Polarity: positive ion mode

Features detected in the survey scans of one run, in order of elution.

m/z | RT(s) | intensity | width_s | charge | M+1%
730.720 | 973 | 2.9e1 | 5 | - | -
507.462 | 973 | 2.3e1 | 4 | - | -
145.961 | 973 | 2.2e1 | 5 | - | -
744.707 | 973 | 2.0e1 | 3 | - | -
170.092 | 973 | 1.9e1 | 7 | - | -
726.661 | 973 | 1.8e1 | 6 | - | -
740.722 | 973 | 1.6e1 | 6 | - | -
546.506 | 973 | 5.5e1 | 7 | - | -
520.488 | 973 | 4.9e1 | 4 | - | -
615.570 | 973 | 4.4e1 | 6 | - | -
541.549 | 973 | 4.0e1 | 5 | - | -
679.679 | 973 | 3.1e1 | 4 | - | -
468.441 | 973 | 2.5e1 | 3 | - | -
486.505 | 973 | 2.1e1 | 3 | - | -
593.574 | 974 | 7.1e1 | 7 | - | -
549.517 | 974 | 5.2e1 | 9 | - | -
770.835 | 974 | 2.4e1 | 4 | - | -
727.692 | 974 | 1.9e1 | 4 | - | -
571.593 | 974 | 1.8e1 | 5 | - | -
743.712 | 974 | 1.3e1 | 10 | - | -
628.576 | 974 | 6.5e1 | 7 | - | -
714.683 | 974 | 3.9e1 | 4 | - | -
693.685 | 974 | 2.8e1 | 4 | - | -
566.889 | 974 | 2.2e1 | 5 | - | -
186.980 | 974 | 2.0e1 | 3 | - | -
557.583 | 974 | 1.9e1 | 8 | - | -
149.935 | 974 | 1.7e1 | 4 | - | -
729.702 | 974 | 1.6e1 | 5 | - | -
591.564 | 975 | 7.0e1 | 8 | - | -
621.607 | 975 | 6.8e1 | 23 | - | -
702.689 | 975 | 5.8e1 | 10 | - | -
498.507 | 975 | 4.6e1 | 6 | - | -
484.481 | 975 | 4.2e1 | 9 | - | -
513.519 | 975 | 2.8e1 | 4 | - | -
504.446 | 975 | 2.7e1 | 4 | - | -
624.624 | 975 | 7.4e1 | 4 | - | -
574.533 | 975 | 7.2e1 | 12 | - | -
633.616 | 975 | 5.4e1 | 12 | - | -
663.652 | 975 | 4.5e1 | 14 | - | -
708.722 | 975 | 3.5e1 | 4 | - | -
598.638 | 975 | 3.0e1 | 4 | - | -
667.682 | 975 | 2.9e1 | 5 | - | -
720.717 | 975 | 2.3e1 | 6 | - | -
365.103 | 975 | 2.0e1 | 4 | - | -
147.935 | 975 | 1.9e1 | 14 | - | -
653.119 | 975 | 1.4e1 | 4 | - | -
906.809 | 975 | 1.2e1 | 4 | - | -
651.128 | 976 | 6.8e1 | 3 | - | -
664.663 | 976 | 6.5e1 | 4 | - | -
614.565 | 976 | 5.9e1 | 6 | - | -
546.493 | 976 | 5.1e1 | 4 | - | -
684.647 | 976 | 3.3e1 | 5 | - | -
598.531 | 976 | 3.0e1 | 3 | - | -
573.495 | 976 | 2.9e1 | 4 | - | -
514.526 | 976 | 2.9e1 | 2 | - | -
657.609 | 976 | 2.6e1 | 5 | - | -
493.461 | 976 | 1.9e1 | 4 | - | -
223.993 | 976 | 1.8e1 | 8 | - | -
326.881 | 976 | 1.4e1 | 4 | - | -
711.666 | 976 | 1.4e1 | 4 | - | -
561.514 | 976 | 4.1e1 | 6 | - | -
631.195 | 976 | 2.7e1 | 2 | - | -
485.501 | 976 | 1.4e1 | 5 | - | -
579.568 | 977 | 7.1e1 | 21 | - | -
595.595 | 977 | 6.8e1 | 10 | - | -
638.655 | 977 | 6.6e1 | 2 | - | -
619.593 | 977 | 5.9e1 | 7 | - | -
680.693 | 977 | 4.8e1 | 6 | - | -
698.669 | 977 | 3.6e1 | 5 | - | -
644.601 | 977 | 6.4e1 | 9 | - | -
338.343 | 977 | 3.9e1 | 12 | - | -
559.503 | 977 | 3.1e1 | 11 | - | -
464.424 | 977 | 1.6e1 | 3 | - | -
676.670 | 978 | 7.1e1 | 23 | - | -
623.629 | 978 | 5.3e1 | 5 | - | -
645.612 | 978 | 4.6e1 | 6 | - | -
572.517 | 978 | 4.4e1 | 14 | - | -
542.561 | 978 | 3.9e1 | 11 | - | -
587.525 | 978 | 3.9e1 | 9 | - | -
494.469 | 978 | 3.6e1 | 4 | - | -
186.149 | 978 | 2.2e1 | 11 | - | -
182.963 | 978 | 1.6e1 | 3 | - | -
768.741 | 978 | 1.4e1 | 4 | - | -
543.438 | 978 | 1.3e1 | 3 | - | -
628.588 | 978 | 6.8e1 | 5 | - | -
688.662 | 978 | 5.5e1 | 9 | - | -
523.501 | 978 | 4.1e1 | 6 | - | -
629.581 | 978 | 3.9e1 | 6 | - | -
714.695 | 978 | 3.5e1 | 5 | - | -
694.719 | 978 | 3.1e1 | 4 | - | -
103.957 | 978 | 3.0e1 | 42 | - | -
509.482 | 978 | 2.8e1 | 7 | - | -
472.484 | 978 | 1.9e1 | 6 | - | -
490.442 | 978 | 1.7e1 | 3 | - | -
567.564 | 979 | 7.2e1 | 14 | - | -
635.622 | 979 | 5.6e1 | 8 | - | -
569.585 | 979 | 4.9e1 | 8 | - | -
407.329 | 979 | 2.6e1 | 6 | - | -
658.628 | 979 | 6.7e1 | 13 | - | -
704.699 | 979 | 4.6e1 | 13 | - | -
